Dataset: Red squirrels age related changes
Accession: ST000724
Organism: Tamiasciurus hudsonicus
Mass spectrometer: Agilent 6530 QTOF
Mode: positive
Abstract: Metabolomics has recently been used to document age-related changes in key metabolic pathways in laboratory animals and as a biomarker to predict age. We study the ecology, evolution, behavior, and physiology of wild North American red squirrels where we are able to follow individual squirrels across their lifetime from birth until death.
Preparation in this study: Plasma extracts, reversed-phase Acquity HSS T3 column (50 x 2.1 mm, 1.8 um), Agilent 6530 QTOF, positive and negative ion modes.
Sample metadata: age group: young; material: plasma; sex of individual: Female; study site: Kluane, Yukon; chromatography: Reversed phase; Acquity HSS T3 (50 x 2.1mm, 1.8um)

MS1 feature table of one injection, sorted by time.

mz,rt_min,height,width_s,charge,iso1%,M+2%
394.295,19.19,7.0e3,6,-,-,-
140.994,19.21,3.3e3,24,-,-,-
365.277,19.22,6.0e3,5,-,-,-
291.160,19.22,5.1e3,6,-,-,-
357.205,19.23,6.2e3,8,-,-,-
99.970,19.23,3.6e3,260,-,-,-
186.982,19.23,3.1e3,6,-,-,-
391.283,19.24,4.5e3,5,1,29,-
413.267,19.25,6.6e3,5,1,32,-
265.179,19.26,5.7e3,15,1,18,-
353.230,19.28,1.4e4,7,1,23,-
153.127,19.28,6.6e3,4,-,-,-
191.180,19.28,1.4e4,5,1,23,-
223.205,19.28,9.2e3,5,1,20,-
135.117,19.28,6.3e3,5,-,-,-
295.226,19.28,5.8e3,7,1,29,-
209.191,19.29,1.0e4,6,1,17,-
244.228,19.29,3.7e3,4,-,-,-
395.206,19.30,1.4e4,5,1,23,-
279.231,19.32,3.3e3,11,-,-,-
513.340,19.33,6.4e3,5,1,37,-
233.190,19.35,5.8e3,5,1,21,-
297.239,19.35,3.8e3,11,-,-,-
241.180,19.37,3.8e3,5,-,-,-
317.241,19.37,3.3e3,3,-,-,-
335.249,19.38,1.2e4,4,1,26,-
299.164,19.38,7.5e3,3,1,21,-
281.175,19.38,7.4e3,5,-,-,-
304.232,19.38,6.8e3,5,-,-,-
325.233,19.40,5.8e3,5,1,17,-
277.182,19.40,4.4e3,4,-,-,-
186.984,19.40,3.2e3,37,-,-,-
665.373,19.42,4.0e3,5,1,48,-
265.180,19.43,3.5e3,7,-,-,-
423.205,19.43,3.4e3,10,-,-,-
776.284,19.44,3.9e3,4,-,-,-
529.314,19.46,7.4e3,5,1,33,-
406.224,19.47,1.2e4,6,1,31,7
427.149,19.47,8.9e3,6,-,-,-
435.288,19.47,7.0e3,4,1,28,-
998.073,19.47,6.5e3,7,-,-,-
275.129,19.47,3.1e3,5,-,-,-
997.238,19.48,1.6e4,10,-,-,-
207.102,19.48,1.0e4,6,1,15,-
997.936,19.48,1.0e4,13,-,-,-
214.076,19.48,7.4e3,6,2,21,-
847.814,19.48,6.8e3,6,-,-,-
443.118,19.48,3.6e3,5,1,28,-
848.557,19.48,8.7e3,14,-,-,-
776.066,19.48,5.6e3,8,-,-,-
776.174,19.48,4.7e3,14,-,-,-
998.219,19.48,4.3e3,10,-,-,-
371.191,19.48,4.2e3,4,-,-,-
997.656,19.49,2.0e4,12,-,-,-
997.797,19.49,1.5e4,13,-,-,-
872.827,19.49,1.4e4,15,2,62,-
873.197,19.49,1.1e4,13,-,-,-
775.956,19.49,5.4e3,13,-,-,-
754.165,19.49,5.3e3,11,-,-,-
873.441,19.49,5.2e3,12,-,-,-
848.064,19.50,1.9e4,13,-,-,-
873.075,19.50,1.4e4,14,-,-,-
969.925,19.50,6.5e3,9,-,-,-
754.053,19.50,5.7e3,5,-,-,-
872.574,19.50,5.3e3,7,1,73,-
357.207,19.50,4.9e3,7,1,31,-
754.273,19.50,4.4e3,12,-,-,-
848.310,19.51,1.7e4,14,-,-,-
872.950,19.51,1.6e4,13,-,-,-
847.940,19.51,1.5e4,13,2,83,-
969.638,19.51,1.4e4,13,-,-,-
969.777,19.51,9.4e3,14,-,-,-
277.180,19.51,6.6e3,4,1,17,-
754.058,19.51,5.9e3,14,-,-,-
968.792,19.52,1.2e4,14,-,-,-
873.313,19.52,6.5e3,8,-,-,-
753.950,19.52,6.2e3,6,-,-,-
848.680,19.52,5.9e3,9,-,-,-
630.326,19.52,3.5e3,6,1,39,-
331.190,19.53,1.3e4,5,1,22,-
309.206,19.53,1.2e4,5,1,23,-
848.803,19.53,3.7e3,12,-,-,-
632.341,19.53,1.6e4,5,1,35,-
413.262,19.54,3.7e3,4,-,-,-
399.202,19.55,3.3e3,10,-,-,-
373.260,19.57,3.4e3,5,-,-,-
512.335,19.58,1.4e4,5,1,33,7
534.316,19.58,7.0e3,5,1,36,-
338.264,19.58,5.7e3,5,-,-,-
359.218,19.59,6.9e3,5,1,24,-
317.220,19.60,5.3e3,5,1,24,-
336.233,19.60,4.8e3,4,-,-,-
321.209,19.61,6.8e3,5,1,22,-
249.184,19.61,3.3e3,5,-,-,-
458.348,19.62,8.7e3,5,-,-,-
289.179,19.62,8.5e3,6,1,23,-
295.208,19.63,5.4e3,3,-,-,-
753.941,19.63,3.8e3,6,-,-,-
263.165,19.63,1.4e4,5,1,16,-
873.326,19.63,3.4e3,7,-,-,-
